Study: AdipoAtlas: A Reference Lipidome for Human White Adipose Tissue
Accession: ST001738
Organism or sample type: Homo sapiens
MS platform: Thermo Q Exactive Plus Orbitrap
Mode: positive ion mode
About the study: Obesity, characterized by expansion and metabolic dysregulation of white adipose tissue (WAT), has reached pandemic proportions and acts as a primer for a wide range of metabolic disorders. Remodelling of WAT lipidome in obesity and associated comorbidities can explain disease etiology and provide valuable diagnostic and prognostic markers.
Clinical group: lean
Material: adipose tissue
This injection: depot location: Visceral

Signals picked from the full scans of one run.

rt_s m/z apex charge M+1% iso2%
1514 159.011 3.3e6 - - -
1514 141.000 5.6e6 - - -
1514 189.097 8.2e5 - - -
1515 214.096 1.8e6 - - -
1515 159.030 1.3e6 - - -
1517 121.123 1.8e6 - - -
1517 930.848 5.2e6 1 59 20
1517 935.803 2.4e6 1 66 21
1517 114.092 1.5e6 - - -
1517 951.777 7.9e5 1 49 19
1518 146.980 1.4e6 - - -
1519 159.011 3.1e6 - - -
1519 141.000 6.0e6 - - -
1520 216.096 1.6e6 - - -
1521 215.089 1.9e6 - - -
1521 159.011 3.3e6 - - -
1521 223.096 1.3e6 - - -
1522 149.023 2.5e6 - - -
1522 114.092 1.4e6 - - -
1522 146.980 1.2e6 - - -
1523 876.801 1.2e6 1 56 -
1523 902.817 6.6e5 - - -
1524 114.092 1.3e6 - - -
1524 118.065 1.7e6 - - -
1525 159.011 3.2e6 - - -
1525 218.084 7.8e5 - - -
1526 925.761 1.6e6 1 55 21
1526 100.536 1.1e6 - - -
1526 100.647 6.8e5 - - -
1527 141.000 5.9e6 - - -
1527 214.085 2.3e6 - - -
1527 159.030 1.3e6 - - -
1528 145.017 7.3e5 - - -
1528 102.092 2.7e6 - - -
1529 118.065 1.7e6 - - -
1529 146.980 1.4e6 1 8 -
1530 144.982 2.7e6 - - -
1530 880.823 2.6e6 1 24 -
1531 141.000 5.5e6 - - -
1532 102.092 3.0e6 - - -
1533 883.772 4.5e6 1 64 20
1533 899.746 1.1e6 1 53 22
1534 118.065 1.7e6 - - -
1535 159.011 3.3e6 - - -
1535 141.000 6.1e6 - - -
1535 144.982 2.7e6 - - -
1535 146.980 1.3e6 - - -
1536 226.951 3.6e6 - - -
1536 852.801 1.8e6 1 60 -
1536 125.986 7.3e5 - - -
1537 857.756 8.7e5 - - -
1537 159.011 3.1e6 - - -
1537 212.074 2.5e6 - - -
1537 149.023 2.5e6 - - -
1538 114.092 1.5e6 - - -
1538 223.096 1.3e6 - - -
1539 226.951 3.6e6 - - -
1539 160.023 8.7e5 - - -
1540 102.092 3.5e6 - - -
1540 118.065 1.7e6 - - -
1541 214.085 2.0e6 - - -
1541 223.096 1.4e6 - - -
1543 223.096 1.4e6 - - -
1543 125.986 6.9e5 - - -
1544 212.074 2.5e6 - - -
1544 215.089 2.0e6 - - -
1544 159.030 1.3e6 - - -
1544 216.094 1.2e6 - - -
1544 160.023 9.4e5 - - -
1545 149.023 2.5e6 - - -
1545 141.000 6.2e6 - - -
1545 159.011 3.2e6 - - -
1546 214.095 1.8e6 1 9 -
1546 114.092 1.5e6 - - -
1547 149.023 2.3e6 - - -
1548 226.951 3.9e6 - - -
1548 146.980 1.4e6 - - -
1548 121.123 1.7e6 - - -
1549 114.092 1.5e6 - - -
1550 223.096 1.4e6 - - -
1551 141.000 6.1e6 - - -
1551 216.923 9.1e5 - - -
1552 144.982 2.9e6 - - -
1552 214.085 1.9e6 - - -
1553 214.085 2.0e6 - - -
1553 114.092 1.3e6 - - -
1553 223.096 1.3e6 - - -
1554 226.951 3.8e6 - - -
1555 159.011 3.4e6 - - -
1555 118.065 1.7e6 - - -
1555 114.092 1.4e6 - - -
1556 199.189 1.7e6 - - -
1557 149.023 2.6e6 - - -
1557 171.149 7.1e5 - - -
1557 102.092 2.9e6 - - -
1558 141.000 6.3e6 - - -
1558 223.096 1.4e6 - - -
1559 125.986 7.5e5 - - -
1559 159.011 3.2e6 - - -
1560 144.982 2.9e6 - - -
1560 118.065 1.8e6 - - -
1560 146.980 1.5e6 - - -
1561 226.951 3.7e6 - - -
1561 145.017 7.4e5 - - -
1562 141.000 6.2e6 - - -
1562 177.055 3.0e6 - - -
1562 232.120 1.2e6 1 5 -
1562 160.023 1.1e6 - - -
1562 215.087 1.0e6 - - -
1563 171.149 7.0e5 - - -
1564 214.084 2.5e6 - - -
1564 159.011 3.3e6 - - -
1565 144.982 3.0e6 - - -
1565 149.023 2.6e6 - - -
1565 160.023 1.0e6 - - -
1566 102.092 2.4e6 - - -
1566 214.095 1.8e6 - - -
1567 146.980 1.4e6 - - -
1567 100.076 6.1e6 - - -
1567 199.189 1.8e6 1 6 -
1568 214.085 2.1e6 - - -
1569 226.951 4.1e6 - - -
1569 223.096 1.4e6 - - -
1569 159.011 3.3e6 - - -
1571 223.096 1.5e6 - - -
1572 118.065 1.6e6 - - -
1572 149.023 2.5e6 - - -
1572 146.980 1.4e6 - - -
1572 158.964 1.0e6 - - -
1573 102.092 3.2e6 - - -
1573 932.864 1.6e6 1 67 25
1573 937.819 1.1e6 1 61 -
1573 170.066 7.3e5 - - -
1576 159.011 3.3e6 - - -
1576 217.089 1.5e6 - - -
1576 146.980 1.5e6 - - -
1576 160.023 8.5e5 - - -
1577 118.065 1.7e6 - - -
1577 212.074 2.5e6 - - -
1579 906.848 2.0e6 1 57 21
1579 114.092 1.4e6 - - -
1580 149.023 2.5e6 - - -
1580 199.189 1.8e6 - - -
1580 146.980 1.4e6 - - -
1581 911.803 1.1e6 1 58 -
1581 159.011 3.1e6 - - -
1582 118.065 1.8e6 - - -
1583 149.023 2.5e6 - - -
1583 114.092 1.5e6 - - -
1583 158.964 9.9e5 - - -
1584 226.951 3.8e6 - - -
1584 102.092 3.2e6 - - -
1585 214.085 2.2e6 - - -
1585 214.095 2.0e6 - - -
1586 223.097 1.5e6 - - -
1587 215.089 1.9e6 - - -
1587 118.065 1.8e6 - - -
1587 146.980 1.6e6 - - -
1588 100.076 6.2e6 - - -
1588 159.011 3.2e6 - - -
1588 141.000 6.0e6 - - -
1588 144.982 3.2e6 - - -
1589 145.017 8.3e5 - - -
1589 125.986 9.1e5 - - -
1590 149.023 2.6e6 - - -
1590 141.000 5.8e6 - - -
1590 226.952 3.9e6 - - -
1591 158.964 9.8e5 - - -
1593 226.951 3.7e6 - - -
1594 199.189 1.7e6 - - -
1595 160.023 8.3e5 - - -
1596 149.023 2.4e6 - - -
1596 159.011 3.1e6 - - -
1599 141.000 5.3e6 - - -
1599 226.951 3.9e6 - - -
1600 102.092 3.3e6 - - -
1600 212.074 2.6e6 - - -
1601 144.982 3.2e6 - - -
1601 223.096 1.3e6 - - -
1601 114.092 1.5e6 - - -
1602 141.000 5.3e6 - - -
1602 118.065 1.7e6 - - -
1602 160.023 8.4e5 - - -
1602 149.023 2.6e6 - - -
1603 214.085 2.0e6 - - -
1603 146.980 1.6e6 - - -
1603 145.017 9.2e5 - - -
1604 159.011 3.1e6 - - -
1605 141.000 5.2e6 - - -
1605 220.935 7.6e5 - - -
1606 118.065 1.6e6 - - -
1606 223.096 1.3e6 - - -
1607 159.011 3.2e6 - - -
1607 146.980 1.5e6 - - -
1608 144.982 3.5e6 - - -
1608 149.023 2.5e6 - - -
1609 141.000 5.9e6 - - -
1609 214.084 2.0e6 - - -
1609 158.964 1.0e6 - - -
1609 171.149 7.8e5 - - -
1611 591.496 6.7e5 - - -
1612 114.092 1.5e6 - - -
1613 159.030 1.2e6 - - -
1613 160.023 8.8e5 - - -
1615 214.085 1.8e6 - - -
1616 102.092 3.5e6 1 7 -
1616 158.154 9.2e5 - - -
1617 199.189 1.8e6 1 7 -
1617 118.065 1.7e6 - - -
1617 214.095 1.7e6 - - -
1617 145.017 9.0e5 - - -
1617 114.092 1.5e6 - - -
1618 226.951 4.0e6 - - -
1619 159.011 3.3e6 - - -
1619 214.084 1.8e6 - - -
1619 149.023 2.6e6 - - -
1619 214.085 1.8e6 - - -
1620 145.017 9.3e5 - - -
1620 171.149 7.5e5 - - -
1620 141.000 5.9e6 - - -
1620 223.096 1.5e6 - - -
1623 226.951 3.7e6 - - -
1623 102.092 2.5e6 - - -
1624 158.964 9.5e5 - - -
1625 114.092 1.4e6 - - -
1625 200.074 7.2e5 - - -
1626 144.982 3.6e6 - - -
1627 159.011 3.1e6 - - -
1629 141.000 5.9e6 - - -
1629 214.085 2.1e6 - - -
1630 144.982 3.6e6 - - -
1630 146.980 1.6e6 - - -
1630 114.092 1.4e6 - - -
1631 214.095 1.8e6 - - -
1631 121.123 2.1e6 - - -
1632 160.023 9.6e5 - - -
1634 159.011 3.4e6 - - -
1634 118.065 1.8e6 - - -
1634 125.986 1.0e6 - - -
1634 144.982 3.7e6 - - -
1634 146.980 1.7e6 - - -
1634 114.092 1.5e6 - - -
1635 149.023 2.4e6 - - -
1635 145.017 9.3e5 - - -
1636 223.096 1.5e6 - - -
1636 159.011 3.2e6 - - -
1636 171.149 7.5e5 - - -
1637 149.023 2.5e6 - - -
1637 214.085 2.5e6 - - -
1637 214.095 2.0e6 - - -
1637 118.065 1.7e6 - - -
1638 144.982 3.6e6 - - -
1640 223.096 1.5e6 - - -
1641 159.011 3.1e6 - - -
1641 102.092 2.3e6 - - -
1642 223.096 1.5e6 - - -
1643 144.982 3.8e6 - - -
1643 149.023 2.4e6 - - -
1643 118.065 1.7e6 - - -
1644 141.000 5.8e6 - - -
1644 159.011 3.3e6 - - -
1644 214.084 1.9e6 - - -
1644 118.065 1.7e6 - - -
1644 158.154 7.8e5 1 15 -
1645 149.023 2.5e6 1 11 -
1645 146.980 1.9e6 - - -
1645 223.096 1.5e6 - - -
1645 216.923 9.0e5 - - -
1645 114.092 1.5e6 - - -
1646 141.000 6.1e6 - - -
1646 215.089 1.9e6 - - -
1646 236.072 3.6e6 1 12 5
1646 217.089 1.5e6 - - -
1646 158.964 1.1e6 - - -
1647 212.074 2.5e6 - - -
1647 103.956 7.9e5 - - -
1647 498.901 6.6e5 1 9 -
1647 226.951 5.4e6 1 4 1
1647 199.189 1.7e6 1 7 -
1647 114.092 1.5e6 - - -
1647 430.914 9.7e5 - - -
1648 159.011 3.1e6 - - -
1648 362.926 1.1e6 - - -
1648 102.128 7.1e5 - - -
1648 223.097 1.4e6 - - -
1648 220.935 1.2e6 - - -
1649 102.092 3.1e6 - - -
1649 164.013 3.2e6 - - -
1649 118.065 1.8e6 - - -
1649 114.092 1.5e6 - - -
1649 272.944 6.9e5 1 13 13
1649 164.921 6.4e5 - - -
1650 103.956 3.7e6 - - -
1650 214.084 2.2e6 - - -
1650 170.066 1.7e6 1 12 17
1650 252.046 1.7e6 - - -
1650 189.097 1.7e6 1 6 16
1650 121.966 1.4e6 - - -
1650 159.030 1.3e6 - - -
1650 424.897 7.0e5 - - -
1650 288.922 2.1e6 - - -
1650 220.935 1.5e6 - - -
1650 356.909 7.3e5 - - -
1651 196.170 6.3e5 - - -
1651 105.954 5.5e6 - - -
1651 123.965 2.6e6 - - -
1651 214.095 1.6e6 - - -
1651 418.880 8.1e5 - - -
1652 199.189 1.7e6 - - -
1652 350.892 1.5e6 1 9 -
1652 152.947 8.6e5 - - -
1652 141.000 5.5e6 - - -
1652 214.084 1.8e6 - - -
1652 214.085 1.4e6 - - -
1652 480.850 6.8e5 - - -
1653 205.075 4.7e6 - - -
1653 163.028 4.1e6 - - -
1654 123.965 5.3e6 - - -
1654 145.979 1.3e6 - - -
1654 215.096 6.8e5 - - -
1654 163.028 4.2e6 - - -
1654 214.096 1.4e6 - - -
1654 412.863 8.3e5 - - -
1655 159.011 2.2e6 - - -
1655 282.905 1.5e6 - - -
1655 160.023 9.0e5 - - -
1655 131.962 2.5e6 - - -
1655 542.821 6.9e5 - - -
1656 163.028 4.5e6 1 7 -
1656 144.979 2.0e6 - - -
1656 292.986 9.0e5 - - -
1656 146.977 7.4e5 - - -
1656 205.075 5.4e6 1 8 -
1656 204.054 1.8e6 - - -
1656 223.085 1.1e6 - - -
1656 246.101 9.5e5 - - -
1657 255.944 1.5e6 - - -
1657 274.975 1.1e6 1 9 -
1657 316.002 9.1e5 - - -
1657 227.070 7.9e5 - - -
1657 233.915 7.5e5 - - -
1657 143.997 2.9e6 - - -
1657 344.875 9.2e5 - - -
1657 214.097 7.7e5 - - -
1658 362.886 7.1e5 - - -
1658 214.918 2.2e6 - - -
1658 474.833 8.3e5 - - -
1658 300.916 6.4e5 - - -
1659 118.065 2.2e6 - - -
1659 232.928 1.2e6 - - -
1659 273.955 8.7e5 - - -
1659 141.000 4.1e6 - - -
1659 101.080 7.9e5 - - -
1660 149.953 1.3e6 - - -
1660 104.959 1.3e6 - - -
1660 146.977 1.2e6 - - -
1660 235.913 7.6e5 - - -
1660 165.017 2.1e6 - - -
1660 224.128 1.9e6 - - -
1660 199.189 1.7e6 - - -
1660 147.977 1.5e6 - - -
1660 266.961 9.6e5 - - -
1662 151.950 1.0e6 - - -
1662 167.013 5.5e6 - - -
1662 145.979 3.4e6 - - -
1662 102.092 3.0e6 - - -
1662 118.065 2.5e6 - - -
1662 242.881 1.9e6 - - -
1662 254.908 1.8e6 - - -
1662 226.913 1.6e6 - - -
1662 244.879 1.5e6 - - -
1662 190.979 1.4e6 - - -
1662 268.960 8.0e5 - - -
1662 192.976 7.3e5 - - -
1662 144.749 6.4e5 - - -
1662 194.975 6.2e5 - - -
1663 153.948 7.2e5 - - -
1664 131.962 4.2e6 - - -
1664 252.909 1.9e6 1 7 -
1664 224.128 1.5e6 - - -
1665 141.000 3.7e6 - - -
1665 104.959 1.3e6 - - -
1665 133.960 1.9e6 - - -
1666 224.914 1.6e6 - - -
1666 145.017 1.2e6 - - -
1666 148.953 6.5e5 - - -
1668 118.065 2.3e6 - - -
1668 214.085 8.0e5 - - -
1669 102.092 2.1e6 - - -
1670 141.000 3.5e6 - - -
1672 141.000 3.0e6 - - -
1672 133.960 1.4e6 - - -
1672 214.095 7.7e5 - - -
1672 214.084 7.1e5 - - -
1673 224.128 8.7e5 - - -
1673 118.065 2.4e6 - - -
1674 133.960 1.2e6 - - -
1675 104.959 9.0e5 - - -
1676 214.095 6.2e5 - - -
1676 167.013 2.8e6 - - -
